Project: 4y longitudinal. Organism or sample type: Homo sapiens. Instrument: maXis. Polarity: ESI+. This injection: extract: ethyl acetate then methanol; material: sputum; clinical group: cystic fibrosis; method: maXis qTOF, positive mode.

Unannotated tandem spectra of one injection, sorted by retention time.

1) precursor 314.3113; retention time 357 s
100.067, int 33; 101.071, int 20; 104.063, int 18; 106.080, int 18; 118.080, int 16; 128.138, int 19; 130.153, int 21; 133.930, int 22; 148.094, int 17; 157.148, int 18; 158.964, int 16; 172.111, int 19; 214.926, int 15; 296.288, int 100

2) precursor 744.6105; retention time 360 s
102.934, int 16; 107.957, int 16; 156.983, int 17; 184.067, int 100; 185.073, int 26; 241.104, int 21; 270.124, int 16; 352.316, int 22; 367.150, int 25; 417.274, int 18; 438.192, int 19; 517.272, int 17; 720.390, int 20; 744.602, int 40

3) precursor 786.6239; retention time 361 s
47.019, int 20; 184.067, int 100; 247.115, int 25; 292.127, int 17; 337.270, int 18; 420.337, int 19; 484.264, int 19; 548.285, int 19; 603.535, int 26; 605.540, int 21; 627.228, int 19; 629.812, int 20; 635.968, int 22; 784.556, int 22

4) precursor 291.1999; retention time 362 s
78.082, int 30; 121.021, int 29; 132.005, int 23; 136.923, int 22; 151.919, int 24; 158.924, int 23; 189.085, int 24; 203.096, int 27; 212.982, int 26; 214.938, int 24; 221.116, int 23; 233.143, int 58; 234.148, int 24; 249.178, int 100

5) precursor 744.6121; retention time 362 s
173.131, int 12; 184.066, int 100; 185.068, int 11; 231.101, int 13; 290.147, int 12; 330.333, int 19; 332.261, int 14; 349.175, int 11; 418.238, int 12; 437.185, int 13; 438.238, int 13; 597.294, int 13; 605.549, int 21; 697.106, int 12

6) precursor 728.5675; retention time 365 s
112.148, int 10; 153.128, int 11; 161.000, int 19; 184.077, int 23; 313.182, int 16; 330.327, int 18; 337.280, int 14; 352.319, int 14; 399.214, int 100; 400.215, int 39; 401.206, int 16; 585.520, int 17; 589.583, int 11; 610.293, int 11

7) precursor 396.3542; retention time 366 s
138.961, int 77; 151.106, int 83; 161.124, int 82; 165.996, int 72; 198.961, int 70; 227.102, int 82; 273.187, int 83; 278.118, int 73; 308.306, int 84; 319.181, int 100; 329.211, int 76; 332.212, int 73; 338.349, int 99; 389.868, int 72

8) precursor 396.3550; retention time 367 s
121.056, int 39; 179.970, int 33; 208.991, int 36; 278.072, int 35; 296.191, int 33; 296.289, int 40; 306.141, int 33; 312.981, int 34; 314.016, int 46; 321.928, int 39; 332.211, int 36; 338.336, int 100; 356.046, int 38; 390.965, int 44

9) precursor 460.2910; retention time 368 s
176.985, int 75; 207.103, int 29; 228.066, int 32; 261.072, int 29; 266.322, int 30; 292.301, int 100; 356.347, int 44; 357.352, int 41; 398.372, int 29; 400.370, int 60; 401.376, int 48; 417.233, int 69; 419.242, int 74; 427.011, int 36

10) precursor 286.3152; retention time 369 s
104.097, int 33; 109.093, int 38; 112.983, int 74; 116.005, int 39; 117.081, int 34; 125.000, int 51; 139.031, int 44; 154.936, int 72; 180.953, int 45; 184.067, int 100; 190.958, int 35; 196.973, int 40; 211.944, int 34; 228.975, int 73

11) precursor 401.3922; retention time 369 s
119.076, int 35; 138.973, int 23; 159.006, int 24; 180.950, int 36; 296.292, int 51; 297.222, int 23; 338.335, int 100; 339.210, int 35; 339.341, int 34; 340.351, int 33; 346.096, int 29; 352.884, int 26; 382.363, int 31; 399.293, int 37

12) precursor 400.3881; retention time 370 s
124.995, int 11; 128.100, int 14; 157.977, int 12; 184.073, int 12; 196.937, int 14; 227.003, int 17; 296.290, int 37; 321.207, int 11; 338.337, int 100; 339.214, int 17; 340.352, int 36; 358.290, int 13; 371.128, int 12; 388.294, int 14

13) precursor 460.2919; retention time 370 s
127.142, int 36; 136.068, int 29; 145.990, int 29; 174.944, int 34; 176.983, int 56; 246.087, int 38; 256.262, int 29; 292.293, int 58; 310.310, int 37; 337.270, int 48; 342.250, int 31; 417.231, int 100; 419.210, int 31; 419.248, int 46

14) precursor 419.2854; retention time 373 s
129.980, int 68; 143.005, int 54; 149.016, int 65; 156.063, int 55; 185.153, int 49; 246.972, int 52; 266.052, int 50; 300.111, int 56; 339.214, int 53; 357.355, int 75; 358.374, int 52; 373.233, int 53; 379.140, int 50; 417.352, int 100

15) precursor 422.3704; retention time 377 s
124.993, int 78; 151.977, int 88; 180.988, int 78; 181.985, int 98; 184.074, int 95; 209.818, int 78; 215.096, int 84; 280.257, int 84; 293.136, int 84; 312.165, int 100; 319.195, int 81; 351.116, int 78; 357.223, int 83; 420.282, int 80

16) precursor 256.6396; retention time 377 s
53.025, int 33; 97.094, int 45; 119.081, int 44; 136.924, int 100; 154.934, int 71; 172.946, int 57; 175.949, int 36; 177.080, int 39; 192.963, int 44; 210.123, int 39; 216.994, int 46; 225.030, int 41; 230.241, int 46; 240.240, int 44

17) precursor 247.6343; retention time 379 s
99.936, int 35; 115.017, int 35; 118.910, int 35; 130.996, int 42; 143.074, int 43; 154.937, int 100; 155.055, int 35; 172.947, int 79; 181.797, int 37; 190.965, int 53; 193.123, int 37; 201.117, int 35; 212.979, int 35; 229.230, int 35

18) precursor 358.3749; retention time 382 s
106.077, int 92; 172.945, int 25; 179.970, int 25; 256.256, int 24; 296.321, int 27; 310.680, int 25; 314.366, int 32; 325.321, int 45; 326.338, int 28; 338.336, int 30; 340.353, int 100; 341.372, int 25; 349.068, int 28; 356.348, int 48

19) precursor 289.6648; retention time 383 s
78.101, int 30; 104.099, int 76; 110.078, int 30; 149.028, int 29; 162.935, int 38; 167.028, int 32; 184.067, int 100; 196.926, int 38; 213.961, int 41; 222.221, int 33; 240.094, int 37; 246.983, int 40; 279.178, int 34; 285.732, int 33

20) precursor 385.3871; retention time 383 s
133.063, int 11; 136.926, int 10; 137.054, int 11; 140.096, int 10; 171.178, int 10; 175.105, int 11; 199.897, int 11; 210.963, int 9; 265.018, int 11; 269.301, int 9; 324.323, int 100; 325.328, int 28; 326.337, int 13; 337.322, int 10

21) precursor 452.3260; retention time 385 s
119.077, int 24; 124.993, int 29; 155.008, int 21; 264.047, int 23; 280.166, int 31; 280.298, int 100; 281.301, int 66; 290.120, int 24; 298.310, int 60; 299.307, int 34; 310.308, int 24; 412.682, int 24; 434.319, int 24; 450.298, int 21

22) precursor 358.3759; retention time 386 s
102.082, int 53; 106.080, int 99; 112.965, int 49; 195.124, int 66; 267.899, int 68; 269.085, int 66; 284.284, int 61; 285.940, int 64; 325.327, int 54; 326.334, int 50; 339.342, int 50; 340.358, int 100; 342.262, int 74; 356.352, int 55

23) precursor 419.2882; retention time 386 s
112.043, int 41; 146.976, int 100; 148.053, int 39; 221.054, int 71; 224.102, int 41; 231.988, int 44; 282.268, int 41; 285.110, int 37; 321.137, int 46; 321.212, int 38; 339.205, int 50; 355.213, int 43; 356.353, int 41; 357.245, int 46

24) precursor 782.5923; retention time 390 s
146.974, int 21; 160.998, int 14; 164.008, int 13; 184.068, int 100; 336.836, int 13; 337.271, int 14; 346.304, int 14; 390.303, int 15; 407.356, int 21; 493.025, int 13; 680.130, int 16; 723.489, int 18; 724.492, int 19; 755.403, int 13

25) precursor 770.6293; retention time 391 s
120.075, int 7; 128.104, int 7; 177.101, int 9; 184.068, int 100; 186.070, int 11; 310.326, int 6; 399.216, int 20; 466.326, int 8; 468.338, int 6; 474.298, int 7; 479.334, int 7; 547.033, int 6; 590.811, int 6; 602.244, int 7

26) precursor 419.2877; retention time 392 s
147.071, int 50; 162.861, int 52; 187.071, int 55; 199.102, int 50; 214.104, int 55; 223.043, int 60; 243.085, int 52; 257.940, int 62; 273.697, int 58; 285.116, int 52; 321.206, int 84; 339.216, int 100; 357.233, int 57; 417.260, int 62

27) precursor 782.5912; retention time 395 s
104.100, int 9; 133.072, int 11; 177.125, int 10; 184.067, int 100; 216.098, int 13; 230.748, int 11; 328.357, int 11; 338.269, int 11; 364.262, int 11; 389.306, int 10; 407.362, int 11; 409.350, int 10; 723.494, int 13; 723.582, int 10

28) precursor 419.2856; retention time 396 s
83.059, int 59; 118.910, int 55; 118.999, int 57; 139.064, int 54; 152.035, int 70; 163.014, int 71; 200.024, int 67; 268.299, int 56; 293.132, int 100; 321.216, int 72; 322.203, int 57; 328.725, int 57; 328.764, int 57; 355.986, int 60

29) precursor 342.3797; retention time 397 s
160.975, int 93; 173.165, int 72; 174.185, int 87; 174.934, int 79; 204.082, int 80; 210.989, int 93; 213.171, int 90; 230.243, int 74; 243.060, int 84; 252.879, int 79; 264.263, int 100; 286.311, int 95; 323.207, int 71; 340.255, int 93

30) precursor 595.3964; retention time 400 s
177.088, int 88; 237.111, int 60; 263.169, int 55; 267.265, int 55; 279.767, int 58; 290.013, int 58; 315.132, int 64; 341.295, int 88; 427.193, int 59; 440.779, int 56; 526.283, int 67; 555.353, int 60; 562.753, int 65; 593.252, int 100

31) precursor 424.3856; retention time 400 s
111.100, int 70; 181.114, int 82; 203.052, int 68; 216.156, int 71; 227.193, int 100; 232.128, int 64; 258.037, int 64; 265.263, int 70; 290.681, int 84; 307.204, int 100; 320.150, int 68; 371.256, int 70; 385.158, int 66; 392.983, int 79

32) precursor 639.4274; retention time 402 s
169.053, int 67; 241.824, int 79; 342.126, int 82; 375.191, int 75; 378.706, int 67; 385.110, int 75; 393.076, int 66; 403.767, int 66; 410.136, int 68; 493.290, int 68; 496.250, int 74; 504.336, int 100; 525.171, int 80; 581.173, int 67

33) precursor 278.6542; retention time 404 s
93.017, int 13; 136.925, int 28; 140.915, int 12; 149.017, int 100; 150.022, int 15; 154.935, int 58; 172.946, int 16; 180.977, int 14; 210.962, int 24; 212.974, int 15; 224.239, int 13; 228.974, int 40; 230.998, int 13; 246.985, int 22

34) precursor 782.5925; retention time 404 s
146.977, int 19; 177.152, int 10; 184.068, int 100; 302.130, int 9; 337.271, int 10; 341.295, int 10; 364.277, int 10; 389.308, int 15; 390.301, int 11; 482.327, int 16; 599.497, int 24; 723.491, int 21; 724.495, int 15; 726.855, int 11

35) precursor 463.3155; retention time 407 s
98.975, int 3; 118.916, int 2; 142.027, int 4; 155.001, int 5; 156.066, int 3; 199.089, int 2; 294.311, int 100; 295.315, int 11; 312.322, int 22; 313.325, int 2; 337.157, int 4; 377.187, int 3; 392.289, int 8; 448.313, int 5

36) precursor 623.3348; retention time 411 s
96.001, int 18; 109.095, int 18; 176.986, int 30; 203.044, int 28; 265.003, int 83; 283.015, int 100; 341.303, int 58; 342.302, int 31; 382.304, int 25; 443.248, int 90; 444.254, int 59; 461.266, int 34; 462.255, int 29; 516.793, int 17

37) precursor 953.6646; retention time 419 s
147.067, int 48; 165.085, int 45; 184.079, int 52; 392.769, int 49; 401.216, int 47; 448.168, int 46; 466.318, int 91; 488.311, int 100; 489.321, int 67; 490.318, int 46; 510.381, int 52; 552.416, int 49; 708.748, int 56; 776.873, int 48

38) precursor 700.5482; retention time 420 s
123.112, int 8; 184.067, int 100; 185.077, int 10; 245.227, int 6; 279.257, int 9; 308.294, int 6; 320.270, int 6; 337.269, int 53; 338.272, int 21; 364.256, int 20; 399.214, int 15; 400.215, int 9; 561.516, int 6; 659.282, int 6

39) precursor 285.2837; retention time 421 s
93.065, int 45; 97.925, int 60; 118.916, int 45; 124.083, int 46; 131.078, int 48; 136.922, int 100; 150.083, int 56; 154.928, int 45; 156.968, int 49; 159.112, int 55; 161.961, int 54; 210.960, int 73; 215.016, int 64; 283.181, int 56

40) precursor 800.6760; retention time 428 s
105.103, int 7; 184.068, int 100; 343.187, int 7; 399.217, int 17; 409.331, int 8; 463.263, int 8; 469.325, int 7; 502.288, int 7; 519.153, int 8; 564.292, int 7; 660.776, int 7; 661.564, int 7; 734.562, int 7; 797.623, int 11

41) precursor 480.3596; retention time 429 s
136.070, int 24; 155.005, int 24; 195.116, int 24; 198.064, int 25; 308.326, int 100; 309.205, int 28; 309.327, int 25; 326.337, int 44; 327.339, int 27; 349.176, int 27; 372.782, int 29; 406.308, int 30; 477.310, int 38; 478.315, int 39

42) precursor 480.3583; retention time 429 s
146.098, int 14; 200.192, int 17; 214.967, int 13; 222.986, int 15; 265.254, int 15; 308.327, int 100; 309.328, int 23; 319.189, int 13; 326.340, int 31; 370.834, int 13; 406.302, int 28; 423.827, int 13; 462.329, int 21; 477.315, int 24

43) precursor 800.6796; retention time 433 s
109.099, int 12; 124.993, int 10; 176.152, int 11; 184.068, int 100; 185.074, int 22; 194.996, int 10; 243.128, int 10; 381.359, int 11; 438.196, int 11; 473.346, int 13; 513.871, int 12; 555.356, int 16; 592.035, int 10; 621.498, int 11

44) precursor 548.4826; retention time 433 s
95.079, int 29; 166.083, int 28; 184.069, int 45; 219.169, int 69; 237.160, int 27; 270.275, int 100; 349.232, int 26; 435.975, int 27; 437.193, int 29; 465.338, int 26; 478.324, int 36; 487.821, int 26; 506.353, int 26; 530.451, int 25

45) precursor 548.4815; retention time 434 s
119.078, int 55; 120.084, int 79; 187.777, int 65; 198.930, int 54; 219.169, int 50; 269.017, int 50; 270.274, int 100; 295.195, int 56; 305.216, int 48; 363.218, int 52; 371.163, int 52; 378.273, int 48; 439.075, int 59; 463.271, int 51

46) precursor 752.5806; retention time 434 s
111.108, int 35; 146.976, int 31; 168.061, int 22; 184.068, int 100; 363.278, int 54; 364.293, int 28; 390.276, int 29; 392.288, int 50; 551.522, int 24; 573.480, int 49; 611.535, int 41; 612.544, int 34; 613.562, int 25; 697.483, int 46

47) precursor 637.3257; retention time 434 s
111.108, int 34; 147.112, int 34; 184.072, int 49; 224.126, int 38; 309.128, int 40; 347.290, int 36; 368.454, int 36; 393.084, int 46; 455.179, int 34; 525.181, int 35; 581.239, int 100; 582.245, int 52; 584.849, int 42; 633.973, int 39

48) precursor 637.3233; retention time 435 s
191.120, int 25; 200.139, int 35; 204.031, int 28; 313.181, int 32; 322.671, int 25; 337.197, int 26; 346.082, int 24; 525.179, int 51; 577.515, int 25; 581.240, int 100; 581.313, int 24; 582.246, int 43; 583.454, int 24; 616.299, int 27

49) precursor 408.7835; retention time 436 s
184.066, int 100; 185.074, int 29; 242.099, int 33; 244.156, int 29; 264.263, int 53; 269.879, int 34; 281.971, int 32; 309.208, int 59; 313.202, int 49; 314.214, int 32; 339.215, int 82; 350.996, int 30; 357.226, int 31; 370.221, int 30

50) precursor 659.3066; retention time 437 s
231.089, int 69; 244.184, int 80; 268.133, int 70; 273.082, int 68; 323.175, int 73; 351.865, int 76; 484.321, int 70; 513.415, int 81; 547.535, int 82; 568.258, int 73; 594.312, int 72; 614.858, int 100; 638.886, int 69; 657.445, int 74

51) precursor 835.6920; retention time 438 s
117.103, int 49; 184.066, int 74; 283.014, int 49; 363.275, int 43; 374.297, int 43; 403.191, int 49; 416.198, int 43; 496.232, int 46; 518.300, int 47; 577.520, int 100; 610.342, int 43; 649.526, int 43; 748.484, int 44; 776.599, int 94

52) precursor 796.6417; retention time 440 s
109.095, int 8; 184.069, int 100; 185.074, int 22; 406.301, int 8; 588.550, int 9; 603.544, int 8; 607.547, int 8; 608.557, int 8; 734.648, int 9; 735.512, int 8; 737.542, int 9; 738.563, int 11; 793.598, int 10; 794.585, int 14

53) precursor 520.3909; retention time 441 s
125.000, int 14; 155.003, int 31; 291.199, int 13; 346.365, int 13; 348.358, int 100; 349.362, int 43; 366.367, int 41; 367.371, int 20; 371.259, int 14; 378.722, int 14; 387.221, int 13; 446.334, int 28; 475.319, int 21; 478.319, int 17

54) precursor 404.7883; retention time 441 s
133.081, int 34; 151.023, int 32; 184.071, int 100; 248.171, int 29; 264.265, int 51; 319.192, int 29; 331.211, int 40; 331.244, int 36; 337.203, int 62; 356.219, int 37; 380.245, int 29; 402.397, int 59; 402.964, int 29; 403.266, int 34

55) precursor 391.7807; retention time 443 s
109.093, int 37; 111.110, int 38; 149.015, int 68; 151.021, int 39; 192.960, int 41; 210.958, int 39; 230.087, int 37; 239.140, int 39; 337.198, int 53; 355.212, int 54; 361.204, int 40; 372.772, int 39; 381.286, int 48; 389.246, int 100

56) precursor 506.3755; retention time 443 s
144.071, int 32; 172.046, int 30; 254.138, int 36; 334.343, int 100; 334.984, int 30; 335.356, int 32; 339.232, int 31; 352.351, int 39; 353.362, int 31; 354.363, int 34; 369.333, int 81; 375.188, int 33; 380.203, int 31; 456.191, int 32

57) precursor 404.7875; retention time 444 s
173.013, int 40; 184.067, int 100; 211.976, int 42; 258.209, int 38; 264.263, int 80; 276.234, int 38; 303.179, int 38; 313.203, int 69; 314.204, int 48; 337.204, int 52; 337.315, int 39; 339.219, int 56; 382.079, int 46; 403.220, int 42

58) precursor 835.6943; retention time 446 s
184.069, int 100; 207.991, int 50; 429.255, int 32; 519.733, int 35; 532.827, int 31; 549.311, int 30; 551.369, int 31; 559.391, int 35; 577.525, int 48; 652.604, int 55; 657.455, int 35; 695.648, int 29; 776.589, int 56; 832.591, int 33

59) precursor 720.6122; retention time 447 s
184.068, int 100; 185.072, int 14; 198.976, int 9; 309.125, int 8; 347.735, int 9; 375.261, int 10; 383.223, int 9; 424.237, int 10; 434.274, int 9; 438.789, int 10; 490.356, int 16; 564.911, int 16; 577.518, int 9; 679.463, int 17

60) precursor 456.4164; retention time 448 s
124.037, int 24; 151.080, int 28; 175.129, int 25; 178.008, int 24; 200.196, int 33; 206.828, int 25; 226.914, int 26; 258.043, int 23; 283.257, int 100; 301.284, int 23; 397.312, int 24; 397.341, int 23; 401.396, int 25; 448.325, int 23

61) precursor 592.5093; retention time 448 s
114.129, int 56; 174.070, int 56; 175.145, int 68; 221.018, int 66; 224.099, int 59; 287.730, int 57; 321.202, int 100; 322.203, int 56; 386.873, int 56; 403.172, int 66; 426.823, int 90; 505.342, int 60; 546.647, int 58; 589.399, int 96

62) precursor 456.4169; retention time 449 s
144.097, int 40; 160.100, int 37; 170.999, int 37; 201.207, int 42; 223.102, int 40; 257.260, int 39; 279.295, int 48; 280.290, int 39; 283.261, int 100; 284.260, int 87; 290.293, int 37; 397.328, int 59; 399.075, int 59; 403.132, int 45

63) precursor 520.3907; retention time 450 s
97.092, int 7; 155.003, int 20; 184.061, int 9; 208.917, int 6; 337.205, int 12; 347.190, int 6; 348.360, int 100; 349.361, int 28; 350.361, int 8; 366.367, int 18; 367.368, int 6; 446.344, int 11; 475.318, int 7; 476.317, int 6

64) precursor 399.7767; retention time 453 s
159.004, int 43; 184.070, int 67; 246.235, int 49; 272.208, int 51; 276.178, int 48; 319.215, int 46; 321.208, int 100; 331.212, int 59; 335.250, int 46; 339.215, int 91; 340.220, int 55; 349.226, int 50; 353.240, int 49; 392.789, int 46

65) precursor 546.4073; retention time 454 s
46.076, int 43; 98.976, int 43; 109.093, int 39; 119.076, int 70; 178.965, int 40; 339.215, int 66; 374.379, int 100; 375.395, int 47; 392.386, int 97; 464.094, int 45; 472.344, int 50; 483.321, int 44; 502.341, int 56; 518.395, int 54

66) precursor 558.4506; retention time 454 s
104.102, int 38; 168.955, int 21; 256.261, int 100; 257.259, int 34; 266.208, int 20; 283.272, int 20; 332.222, int 23; 427.328, int 21; 444.692, int 20; 453.178, int 22; 478.331, int 29; 501.337, int 35; 540.316, int 20; 555.260, int 30

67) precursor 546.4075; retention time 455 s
101.015, int 30; 119.077, int 32; 184.082, int 36; 214.911, int 29; 253.154, int 34; 277.190, int 30; 319.192, int 42; 362.180, int 37; 374.372, int 100; 375.376, int 36; 392.387, int 62; 472.352, int 33; 478.317, int 36; 479.329, int 35

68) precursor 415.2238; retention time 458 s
119.080, int 56; 131.005, int 51; 136.927, int 43; 141.014, int 43; 153.048, int 45; 166.055, int 44; 171.059, int 50; 296.194, int 42; 313.203, int 83; 314.211, int 43; 331.216, int 79; 338.214, int 53; 343.185, int 62; 413.321, int 100

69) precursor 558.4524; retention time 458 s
104.098, int 26; 184.067, int 15; 212.237, int 15; 226.099, int 15; 256.258, int 100; 264.271, int 20; 337.193, int 15; 339.208, int 25; 391.768, int 16; 478.319, int 18; 488.134, int 16; 501.330, int 23; 504.345, int 15; 556.274, int 15

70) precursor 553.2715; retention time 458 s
88.972, int 52; 122.860, int 47; 155.005, int 52; 184.074, int 46; 313.204, int 79; 339.207, int 93; 369.333, int 80; 370.345, int 47; 403.287, int 48; 415.813, int 49; 417.310, int 76; 478.325, int 100; 479.324, int 48; 519.252, int 46

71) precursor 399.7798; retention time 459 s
115.071, int 33; 145.097, int 34; 159.004, int 38; 161.027, int 44; 280.069, int 33; 296.292, int 43; 299.197, int 36; 301.207, int 34; 339.212, int 100; 349.236, int 36; 355.794, int 32; 370.221, int 33; 370.270, int 35; 380.380, int 32

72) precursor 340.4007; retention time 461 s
97.014, int 61; 102.980, int 100; 130.987, int 55; 132.084, int 67; 149.003, int 58; 151.973, int 51; 197.085, int 55; 225.121, int 47; 226.119, int 46; 239.888, int 71; 259.050, int 54; 267.163, int 50; 296.159, int 49; 326.010, int 49

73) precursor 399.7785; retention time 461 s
105.060, int 54; 124.998, int 67; 153.046, int 61; 161.023, int 53; 184.070, int 60; 199.054, int 68; 295.198, int 55; 313.213, int 100; 321.202, int 90; 339.213, int 96; 343.185, int 71; 357.223, int 57; 359.734, int 56; 382.323, int 57

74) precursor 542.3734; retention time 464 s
104.098, int 25; 146.002, int 17; 176.988, int 39; 235.017, int 18; 327.219, int 17; 339.209, int 19; 345.354, int 17; 347.980, int 18; 357.225, int 27; 454.378, int 18; 478.323, int 44; 485.272, int 18; 492.397, int 21; 499.314, int 100

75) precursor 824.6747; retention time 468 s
112.902, int 5; 177.115, int 4; 184.068, int 100; 185.071, int 5; 203.168, int 5; 219.170, int 7; 239.097, int 5; 366.140, int 4; 372.272, int 4; 428.278, int 5; 478.348, int 5; 522.375, int 5; 576.354, int 4; 756.585, int 4

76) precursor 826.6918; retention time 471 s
163.087, int 5; 184.068, int 100; 185.067, int 11; 189.131, int 5; 364.250, int 5; 366.135, int 6; 478.362, int 5; 519.283, int 5; 604.585, int 6; 639.469, int 7; 764.550, int 9; 765.555, int 7; 823.633, int 12; 824.647, int 9

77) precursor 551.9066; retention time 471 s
119.125, int 40; 207.097, int 37; 226.075, int 44; 331.211, int 85; 383.210, int 36; 385.258, int 36; 401.284, int 47; 407.758, int 39; 426.735, int 36; 478.324, int 100; 505.346, int 62; 532.268, int 47; 548.909, int 37; 550.341, int 37

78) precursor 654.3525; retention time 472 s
127.066, int 17; 138.134, int 15; 339.290, int 16; 371.223, int 20; 381.770, int 17; 395.766, int 15; 420.050, int 17; 478.332, int 24; 523.161, int 17; 581.240, int 100; 582.244, int 37; 597.215, int 18; 637.300, int 74; 638.307, int 42

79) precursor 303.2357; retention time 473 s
70.921, int 67; 107.076, int 84; 113.052, int 89; 119.075, int 69; 121.096, int 73; 123.110, int 71; 129.064, int 89; 135.106, int 78; 153.013, int 67; 179.015, int 93; 192.104, int 76; 193.925, int 100; 199.138, int 91; 253.141, int 91

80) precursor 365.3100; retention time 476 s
119.079, int 67; 169.017, int 77; 169.094, int 65; 184.165, int 80; 239.235, int 58; 254.282, int 59; 267.124, int 66; 291.111, int 56; 320.117, int 58; 323.271, int 58; 339.224, int 60; 341.236, int 100; 359.237, int 65; 361.283, int 69

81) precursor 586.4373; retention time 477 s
104.102, int 40; 234.151, int 24; 245.133, int 25; 284.286, int 36; 351.779, int 25; 373.220, int 26; 391.260, int 25; 405.291, int 25; 478.323, int 24; 505.345, int 22; 525.335, int 31; 526.331, int 30; 527.346, int 100; 528.348, int 37

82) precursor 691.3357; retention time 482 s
184.068, int 53; 284.069, int 26; 335.215, int 100; 336.219, int 27; 357.221, int 38; 365.307, int 26; 381.294, int 30; 389.263, int 29; 392.266, int 27; 408.791, int 30; 437.210, int 26; 437.796, int 27; 479.323, int 37; 504.335, int 31

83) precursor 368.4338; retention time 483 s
136.112, int 37; 137.124, int 34; 149.088, int 37; 150.091, int 34; 160.112, int 36; 174.979, int 40; 180.950, int 39; 231.068, int 36; 285.009, int 33; 319.121, int 40; 323.183, int 40; 324.322, int 100; 325.256, int 33; 325.324, int 38

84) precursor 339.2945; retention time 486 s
96.071, int 85; 100.067, int 70; 111.076, int 93; 111.133, int 77; 114.087, int 79; 122.107, int 92; 163.079, int 92; 191.172, int 100; 211.026, int 97; 261.245, int 85; 279.267, int 69; 281.202, int 82; 312.182, int 75; 326.150, int 74

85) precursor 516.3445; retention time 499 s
117.086, int 35; 138.050, int 34; 163.104, int 43; 168.071, int 34; 242.060, int 36; 248.124, int 68; 266.138, int 100; 318.269, int 47; 322.201, int 35; 355.214, int 41; 404.206, int 44; 405.220, int 38; 478.324, int 57; 492.478, int 35

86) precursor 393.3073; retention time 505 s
116.061, int 39; 124.991, int 54; 149.015, int 85; 159.099, int 50; 293.171, int 54; 295.260, int 39; 296.163, int 47; 296.194, int 44; 313.203, int 100; 314.214, int 41; 332.221, int 47; 338.199, int 41; 389.982, int 40; 391.212, int 39

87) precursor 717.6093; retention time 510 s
129.932, int 3; 163.139, int 4; 184.067, int 100; 185.069, int 11; 205.108, int 3; 293.294, int 3; 325.273, int 3; 326.268, int 4; 338.273, int 5; 339.283, int 13; 340.283, int 3; 504.339, int 4; 577.511, int 8; 578.522, int 7

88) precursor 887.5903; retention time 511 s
119.079, int 17; 166.045, int 14; 184.072, int 16; 238.199, int 18; 283.017, int 17; 284.022, int 14; 341.299, int 55; 373.289, int 15; 477.805, int 14; 627.533, int 100; 628.538, int 57; 629.538, int 52; 758.023, int 15; 885.579, int 18

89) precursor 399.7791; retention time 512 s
163.142, int 29; 245.046, int 30; 256.268, int 28; 264.267, int 29; 302.129, int 30; 313.193, int 29; 316.213, int 28; 337.164, int 29; 339.218, int 100; 353.243, int 28; 357.217, int 64; 381.766, int 37; 397.296, int 46; 397.333, int 43

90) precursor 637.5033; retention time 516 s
228.129, int 20; 260.179, int 20; 277.147, int 21; 313.174, int 87; 314.182, int 39; 329.233, int 19; 340.266, int 24; 397.271, int 100; 398.277, int 29; 416.304, int 29; 440.139, int 20; 449.787, int 28; 635.378, int 21; 635.537, int 22

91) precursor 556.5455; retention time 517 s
104.100, int 17; 227.199, int 18; 239.054, int 20; 239.086, int 34; 283.260, int 70; 284.259, int 19; 288.095, int 22; 300.285, int 100; 301.288, int 29; 313.139, int 24; 355.206, int 23; 408.254, int 19; 494.498, int 23; 554.864, int 28
